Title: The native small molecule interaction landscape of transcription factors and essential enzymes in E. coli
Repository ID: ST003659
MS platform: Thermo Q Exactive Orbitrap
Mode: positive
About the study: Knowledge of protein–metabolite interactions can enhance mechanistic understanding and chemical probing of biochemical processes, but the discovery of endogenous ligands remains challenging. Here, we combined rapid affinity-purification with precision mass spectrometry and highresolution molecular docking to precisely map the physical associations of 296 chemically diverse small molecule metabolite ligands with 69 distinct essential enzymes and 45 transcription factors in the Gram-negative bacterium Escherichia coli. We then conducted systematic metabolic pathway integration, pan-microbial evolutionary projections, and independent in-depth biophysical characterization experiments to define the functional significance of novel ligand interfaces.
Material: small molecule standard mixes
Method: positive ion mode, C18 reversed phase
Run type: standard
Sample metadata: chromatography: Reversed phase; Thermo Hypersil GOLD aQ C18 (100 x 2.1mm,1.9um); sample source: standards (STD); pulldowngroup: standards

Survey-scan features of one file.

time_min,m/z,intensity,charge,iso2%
0.56,309.890,4.0e4,-,-
0.56,353.901,3.8e4,-,-
0.57,208.993,2.0e5,-,-
0.57,299.006,1.7e5,-,-
0.57,273.999,1.3e5,-,-
0.57,257.045,1.1e5,-,-
0.57,259.024,1.0e5,-,-
0.57,227.007,1.0e5,-,-
0.57,389.326,9.5e4,-,-
0.57,323.869,7.5e4,-,-
0.57,237.037,7.3e4,-,-
0.57,233.462,6.5e4,-,-
0.57,396.898,6.3e4,-,-
0.57,244.980,4.4e4,-,-
0.57,210.460,3.1e4,-,-
0.59,223.980,2.1e5,-,-
0.59,254.998,1.2e5,-,-
0.59,232.996,8.7e4,-,-
0.59,226.010,7.7e4,-,-
0.59,382.832,6.2e4,-,-
0.59,253.990,3.5e4,-,-
0.59,163.922,3.4e4,-,-
0.59,177.975,2.8e4,-,-
0.59,277.019,2.6e4,-,-
0.61,227.975,2.5e5,-,-
0.61,322.881,1.8e5,-,-
0.61,182.941,1.6e5,-,-
0.61,163.959,1.4e5,-,-
0.61,312.925,1.1e5,-,-
0.61,486.801,1.1e5,-,-
0.61,282.935,7.0e4,-,-
0.61,405.888,5.2e4,-,-
0.61,354.924,4.8e4,-,-
0.61,365.855,4.5e4,-,-
0.61,269.427,3.9e4,-,-
0.61,341.890,3.5e4,-,-
0.61,260.916,3.3e4,-,-
0.62,374.896,1.9e5,-,-
0.62,326.892,1.2e5,-,-
0.62,327.900,1.1e5,-,-
0.62,261.021,1.1e5,-,-
0.62,154.947,5.0e4,-,-
0.62,239.003,4.1e4,-,-
0.62,472.822,3.8e4,-,-
0.62,451.865,3.6e4,-,-
0.62,439.808,3.4e4,-,-
0.62,272.980,3.3e4,-,-
0.62,260.024,3.2e4,-,-
0.64,195.960,2.2e5,-,-
0.64,193.970,2.1e5,-,-
0.64,207.969,1.8e5,-,-
0.64,251.975,1.7e5,-,-
0.64,323.879,1.0e5,-,-
0.64,341.916,1.0e5,-,-
0.64,199.022,7.8e4,-,-
0.64,362.908,7.7e4,-,-
0.64,457.848,5.4e4,-,-
0.64,345.866,5.1e4,-,-
0.64,276.910,4.2e4,-,-
0.64,283.933,3.9e4,-,-
0.64,202.873,3.9e4,-,-
0.64,203.005,3.7e4,-,-
0.64,300.942,3.2e4,-,-
0.64,204.004,2.9e4,-,-
0.64,318.792,2.8e4,-,-
0.64,580.860,2.6e4,-,-
0.66,205.001,2.7e5,-,-
0.66,173.022,2.5e5,-,-
0.66,173.962,2.0e5,-,-
0.66,159.007,1.3e5,-,-
0.66,210.964,5.2e4,-,-
0.66,185.042,3.9e4,-,-
0.66,274.966,3.4e4,-,-
0.66,191.881,2.4e4,-,-
0.67,157.011,2.1e5,-,-
0.67,234.988,1.6e5,-,-
0.67,298.947,1.1e5,-,-
0.67,218.868,9.8e4,-,-
0.67,165.007,4.7e4,-,-
0.67,502.845,3.1e4,-,-
0.67,175.097,2.3e4,-,-
0.67,179.880,2.1e4,-,-
0.67,307.914,2.0e4,-,-
0.69,165.938,2.4e5,-,-
0.69,200.952,1.2e5,-,-
0.69,306.906,6.1e4,-,-
0.69,332.858,6.1e4,-,-
0.69,180.961,4.6e4,-,-
0.69,198.961,2.5e4,-,-
0.69,192.976,2.3e4,-,-
0.69,254.844,2.2e4,-,-
0.69,339.921,2.1e4,-,-
0.69,431.848,2.1e4,-,-
0.71,197.956,9.6e4,-,-
0.71,187.002,9.4e4,-,-
0.71,159.946,5.3e4,-,-
0.71,182.902,5.0e4,-,-
0.71,225.886,2.7e4,-,-
0.71,219.869,2.1e4,-,-
0.71,246.902,2.1e4,-,-
0.71,417.840,2.0e4,-,-
0.71,293.896,1.6e4,-,-
0.72,300.975,4.8e4,-,-
0.72,213.959,4.8e4,-,-
0.72,190.873,4.5e4,-,-
0.72,236.984,3.7e4,-,-
0.72,272.917,2.7e4,-,-
0.72,277.957,2.1e4,-,-
0.72,150.969,2.0e4,-,-
0.72,379.834,2.0e4,-,-
0.72,371.102,2.0e4,-,-
0.72,368.891,1.9e4,-,-
0.72,277.180,1.8e4,-,-
0.72,278.888,1.8e4,-,-
0.72,425.864,1.8e4,-,-
0.74,249.005,2.7e5,-,-
0.74,309.009,2.4e5,-,-
0.74,230.995,1.7e5,-,-
0.74,220.016,5.3e4,-,-
0.74,363.790,4.0e4,-,-
0.74,196.933,3.4e4,-,-
0.74,263.876,2.8e4,-,-
0.74,209.042,2.5e4,-,-
0.74,281.887,2.1e4,3,-
0.74,334.836,2.0e4,-,-
0.76,163.977,2.5e5,-,-
0.76,274.897,4.7e4,-,-
0.76,345.335,2.4e4,-,-
0.77,295.892,1.2e5,-,-
0.77,160.953,7.9e4,-,-
0.77,309.908,6.6e4,-,-
0.77,248.900,4.1e4,-,-
0.77,408.788,4.0e4,-,-
0.77,327.863,3.9e4,-,-
0.77,284.894,3.7e4,-,-
0.77,400.801,2.3e4,-,-
0.77,519.241,1.9e4,-,-
0.77,266.938,1.8e4,-,-
0.79,189.978,4.4e4,-,-
0.79,183.949,3.9e4,-,-
0.79,195.875,2.1e4,-,-
0.79,214.931,2.0e4,-,-
0.79,345.346,2.0e4,-,-
0.81,168.925,4.5e4,-,-
0.81,203.881,2.4e4,-,-
0.81,181.050,1.8e4,-,-
0.83,526.390,6.1e4,1,-
0.83,293.175,1.8e4,-,-
0.85,214.984,2.7e5,-,-
0.85,244.004,2.5e5,-,-
0.85,233.016,2.4e5,1,-
0.85,179.030,2.4e5,-,-
0.85,188.985,2.0e5,-,-
0.85,289.991,2.0e5,-,-
0.85,293.986,1.9e5,-,-
0.85,316.904,1.9e5,-,-
0.85,304.024,1.9e5,-,-
0.85,303.038,1.8e5,-,-
0.85,394.918,1.7e5,-,-
0.85,233.982,1.6e5,-,-
0.85,215.983,1.5e5,-,-
0.85,347.923,1.5e5,-,-
0.85,239.033,1.5e5,-,-
0.85,225.024,1.4e5,-,-
0.85,173.012,1.4e5,-,-
0.85,246.993,1.3e5,-,-
0.85,206.951,1.1e5,-,-
0.85,354.973,1.1e5,-,-
0.85,334.915,1.1e5,-,-
0.85,255.011,1.0e5,-,-
0.85,220.975,9.6e4,-,-
0.85,343.046,9.5e4,-,-
0.85,247.998,9.5e4,-,-
0.85,197.029,9.3e4,-,-
0.85,158.974,9.2e4,-,-
0.85,243.035,8.9e4,-,-
0.85,315.051,8.5e4,-,-
0.85,247.991,8.4e4,-,-
0.85,155.002,7.8e4,-,-
0.85,216.009,7.1e4,-,-
0.85,203.000,7.0e4,-,-
0.85,276.959,6.5e4,-,-
0.85,330.998,6.3e4,-,-
0.85,325.007,6.2e4,-,-
0.85,223.039,6.0e4,-,-
0.85,190.985,6.0e4,-,-
0.85,265.991,5.8e4,-,-
0.85,269.027,5.7e4,-,-
0.85,315.015,5.4e4,-,-
0.85,172.990,4.8e4,-,-
0.85,191.050,4.6e4,-,-
0.85,276.012,4.5e4,-,-
0.85,159.982,4.4e4,-,-
0.85,269.284,4.2e4,-,-
0.85,384.890,4.2e4,-,-
0.85,185.030,4.1e4,-,-
0.85,354.936,3.2e4,-,-
0.85,290.926,3.0e4,-,-
0.85,177.993,3.0e4,-,-
0.85,192.980,2.9e4,-,-
0.85,336.915,2.7e4,-,-
0.85,193.001,2.6e4,-,-
0.85,174.990,2.5e4,-,-
0.85,311.313,2.1e4,-,-
0.85,202.964,1.8e4,-,-
0.87,163.123,2.1e4,-,-
0.90,382.918,1.5e5,-,-
0.90,317.003,4.0e4,-,-
0.90,374.946,3.2e4,-,-
0.90,421.832,2.3e4,-,-
0.92,253.032,2.7e5,-,-
0.92,225.037,2.6e5,-,-
0.92,202.984,2.2e5,-,-
0.92,221.024,2.0e5,-,-
0.92,250.014,1.9e5,-,-
0.92,175.018,1.7e5,-,-
0.92,160.990,1.7e5,-,-
0.92,189.007,1.6e5,-,-
0.92,221.982,1.5e5,-,-
0.92,251.071,1.4e5,-,-
0.92,311.074,1.4e5,-,-
0.92,165.034,1.3e5,-,-
0.92,231.035,1.3e5,-,-
0.92,335.923,1.1e5,-,-
0.92,203.983,1.1e5,-,-
0.92,291.038,1.0e5,-,-
0.92,281.986,1.0e5,-,-
0.92,310.964,1.0e5,-,-
0.92,243.011,9.2e4,-,-
0.92,194.951,9.1e4,-,-
0.92,208.003,8.8e4,-,-
0.92,208.975,8.4e4,-,-
0.92,167.030,8.2e4,-,-
0.92,304.905,8.0e4,-,-
0.92,222.019,7.8e4,-,-
0.92,340.028,7.5e4,-,-
0.92,227.033,7.5e4,-,-
0.92,189.992,7.3e4,-,-
0.92,284.994,6.8e4,-,-
0.92,207.018,6.7e4,-,-
0.92,188.981,6.6e4,-,-
0.92,203.972,6.4e4,-,-
0.92,342.973,5.9e4,-,-
0.92,239.026,5.4e4,-,-
0.92,232.004,5.2e4,-,-
0.92,245.983,4.9e4,-,-
0.92,296.002,4.2e4,-,-
0.92,331.046,4.2e4,-,-
0.92,190.964,4.1e4,-,-
0.92,303.015,4.0e4,-,-
0.92,224.991,3.9e4,-,-
0.92,253.003,3.6e4,-,-
0.92,178.985,3.2e4,-,-
0.92,320.921,3.2e4,-,-
0.92,207.044,3.1e4,-,-
0.92,267.022,3.0e4,-,-
0.92,272.964,2.9e4,-,-
0.92,312.887,2.8e4,-,-
0.92,175.977,2.4e4,-,-
0.92,155.070,2.3e4,-,-
0.92,212.961,2.1e4,-,-
0.92,546.452,2.1e4,-,-
0.92,218.996,1.9e4,-,-
0.94,167.118,1.4e5,1,-
0.94,518.421,1.3e5,1,-
0.94,294.228,1.0e5,-,-
0.94,179.050,7.3e4,-,-
0.94,217.988,6.9e4,-,-
0.94,222.990,5.9e4,-,-
0.94,278.980,4.2e4,-,-
0.94,338.254,4.2e4,-,-
0.94,490.390,3.8e4,-,-
0.94,162.969,2.7e4,-,-
0.94,310.988,2.4e4,-,-
0.94,292.212,2.1e4,-,-
0.94,476.338,1.9e4,-,-
0.94,278.888,1.8e4,-,-
0.96,225.149,1.6e4,-,-
0.99,205.001,8.9e4,-,-
0.99,295.921,2.7e4,-,-
0.99,311.918,2.0e4,-,-
0.99,400.900,1.6e4,-,-
0.99,177.865,1.6e4,-,-
0.99,400.801,1.6e4,-,-
0.99,648.727,1.5e4,-,-
1.01,192.972,9.9e4,-,-
1.01,286.870,2.3e4,-,-
1.01,213.001,2.3e4,-,-
1.01,179.880,2.0e4,-,-
1.03,250.894,2.7e4,-,-
1.03,219.876,2.5e4,-,-
1.03,236.977,2.0e4,-,-
1.05,258.902,1.8e5,-,-
1.05,422.804,4.1e4,-,-
1.05,240.939,3.7e4,-,-
1.05,180.888,3.2e4,-,-
1.05,254.889,3.1e4,-,-
1.05,220.884,3.0e4,-,-
1.05,174.029,2.5e4,-,-
1.05,388.887,2.3e4,-,-
1.05,222.932,1.8e4,-,-
1.05,383.811,1.7e4,-,-
1.05,269.897,1.7e4,-,-
1.05,297.243,1.5e4,-,-
1.05,334.837,1.5e4,-,-
1.06,329.324,2.6e5,-,-
1.06,224.927,2.6e5,-,-
1.06,203.016,2.0e5,-,-
1.06,189.001,2.0e5,-,-
1.06,267.896,1.2e5,-,-
1.06,238.943,1.2e5,-,-
1.06,302.905,6.9e4,-,-
1.06,236.878,4.3e4,-,-
1.06,226.894,3.7e4,-,-
1.06,368.891,2.6e4,-,-
1.06,284.884,2.3e4,-,-
1.06,266.938,2.1e4,-,-
1.06,254.844,1.7e4,-,-
1.06,219.967,1.6e4,-,-
1.08,272.855,5.4e4,-,-
1.08,205.012,5.0e4,-,-
1.08,190.996,3.4e4,-,-
1.08,256.906,3.2e4,-,-
1.08,336.803,1.7e4,-,-
1.08,318.792,1.6e4,-,-
1.10,251.951,6.1e4,-,-
1.10,157.018,4.3e4,-,-
1.10,248.879,3.7e4,-,-
1.10,609.814,3.3e4,-,-
1.10,340.896,2.4e4,-,-
1.12,177.957,1.1e5,-,-
1.12,496.713,9.7e4,-,-
1.12,222.961,4.3e4,-,-
1.12,196.920,3.7e4,-,-
1.12,568.718,2.9e4,-,-
1.12,294.884,2.1e4,-,-
1.12,242.930,1.5e4,-,-
1.14,282.884,2.0e5,-,-
1.14,172.993,1.0e5,-,-
1.14,570.713,9.1e4,-,-
1.14,208.883,6.7e4,-,-
1.14,352.847,3.8e4,-,-
1.14,228.941,3.4e4,-,-
1.14,381.801,3.4e4,-,-
1.14,226.923,3.2e4,-,-
1.14,257.905,2.9e4,-,-
1.14,174.985,2.7e4,-,-
1.14,281.887,2.4e4,-,-
1.14,193.976,1.6e4,-,-
1.16,198.985,9.5e4,-,-
1.16,181.987,9.4e4,-,-
1.16,248.968,5.7e4,-,-
1.16,276.874,5.6e4,-,-
1.16,397.845,5.5e4,-,-
1.16,253.881,3.8e4,-,-
1.16,222.975,3.1e4,-,-
1.16,260.879,2.5e4,-,-
1.16,502.846,2.4e4,-,-
1.16,265.901,1.9e4,-,-
1.16,313.848,1.8e4,-,-
1.16,253.947,1.5e4,-,-
1.17,280.904,9.6e4,-,-
1.17,234.952,4.6e4,-,-
1.17,383.866,2.3e4,-,-
1.17,167.972,2.2e4,-,-
1.17,165.015,1.6e4,-,-
1.17,293.896,1.5e4,-,-
1.19,308.900,1.3e5,-,-
1.19,214.931,3.0e4,-,-
1.19,220.051,1.6e4,-,-
1.19,246.951,1.6e4,-,-
1.21,227.035,1.2e5,-,-
1.21,178.964,7.8e4,-,-
1.21,229.034,5.5e4,-,-
1.21,222.996,4.8e4,-,-
1.21,224.995,1.7e4,-,-
1.21,209.891,1.6e4,-,-
1.23,227.939,8.0e4,-,-
1.23,439.844,2.7e4,-,-
1.25,237.935,6.0e4,-,-
1.25,181.086,5.0e4,-,-
1.25,299.295,2.9e4,-,-
1.25,281.011,2.5e4,-,-
1.27,197.891,3.8e4,-,-
1.27,588.724,2.9e4,-,-
1.27,231.040,2.3e4,-,-
1.27,315.913,2.0e4,-,-
1.27,187.008,1.6e4,-,-
1.29,330.327,6.0e4,-,-
1.29,188.896,1.8e4,-,-
1.29,213.923,1.8e4,-,-
1.29,329.178,1.5e4,-,-
1.30,271.909,3.6e4,-,-
1.30,160.013,3.6e4,-,-
1.30,257.248,2.4e4,-,-
1.30,280.868,2.1e4,-,-
1.30,184.970,1.9e4,-,-
1.32,186.936,2.9e4,-,-
1.32,260.899,1.5e4,-,-
1.32,213.886,1.5e4,-,-
